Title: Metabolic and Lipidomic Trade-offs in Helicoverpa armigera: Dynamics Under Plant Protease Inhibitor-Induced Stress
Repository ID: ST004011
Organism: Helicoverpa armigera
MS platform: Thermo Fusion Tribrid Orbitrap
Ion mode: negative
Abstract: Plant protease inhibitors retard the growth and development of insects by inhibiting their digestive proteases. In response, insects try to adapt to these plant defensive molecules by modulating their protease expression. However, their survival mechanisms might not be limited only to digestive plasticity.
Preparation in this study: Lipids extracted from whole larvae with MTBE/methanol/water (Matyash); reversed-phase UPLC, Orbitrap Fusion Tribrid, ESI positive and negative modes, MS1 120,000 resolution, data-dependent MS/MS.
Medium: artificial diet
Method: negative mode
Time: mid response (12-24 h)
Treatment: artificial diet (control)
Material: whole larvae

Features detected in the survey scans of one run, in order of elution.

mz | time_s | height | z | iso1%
709.506 | 596 | 1.8e4 | - | -
568.458 | 596 | 1.7e4 | 1 | 49
908.508 | 596 | 1.2e4 | - | -
206.136 | 596 | 1.1e4 | - | -
621.511 | 596 | 1.0e4 | - | -
1022.491 | 596 | 9.6e3 | - | -
909.523 | 596 | 9.3e3 | - | -
564.473 | 596 | 9.1e3 | - | -
705.504 | 596 | 9.1e3 | - | -
824.500 | 598 | 3.2e4 | 1 | 59
777.494 | 598 | 1.2e4 | - | -
954.504 | 598 | 9.3e3 | 1 | 62
882.504 | 599 | 6.5e4 | 1 | 48
950.492 | 599 | 4.6e4 | 1 | 51
1086.467 | 599 | 2.3e4 | 1 | 55
660.462 | 599 | 1.5e4 | - | -
653.501 | 599 | 1.4e4 | - | -
1154.455 | 599 | 1.1e4 | 1 | 59
1059.473 | 599 | 1.1e4 | 1 | 68
644.486 | 599 | 1.1e4 | - | -
661.494 | 599 | 1.0e4 | - | -
842.539 | 599 | 8.7e3 | - | -
855.510 | 601 | 6.9e4 | 1 | 44
1164.483 | 601 | 4.8e4 | 1 | 57
1018.480 | 601 | 3.0e4 | 1 | 53
741.481 | 601 | 2.5e4 | 1 | 39
777.470 | 601 | 2.3e4 | - | -
845.481 | 601 | 9.0e3 | - | -
845.457 | 601 | 8.3e3 | - | -
1189.757 | 603 | 2.6e4 | 1 | 89
820.573 | 603 | 1.9e4 | 1 | 36
991.485 | 603 | 1.8e4 | 1 | 56
809.469 | 603 | 1.2e4 | - | -
695.467 | 605 | 5.7e4 | 1 | 42
724.493 | 605 | 5.1e4 | 1 | 41
687.444 | 605 | 4.9e4 | 1 | 31
951.523 | 605 | 4.0e4 | 1 | 43
755.431 | 605 | 2.1e4 | 1 | 41
766.465 | 605 | 1.9e4 | - | -
749.545 | 605 | 1.7e4 | - | -
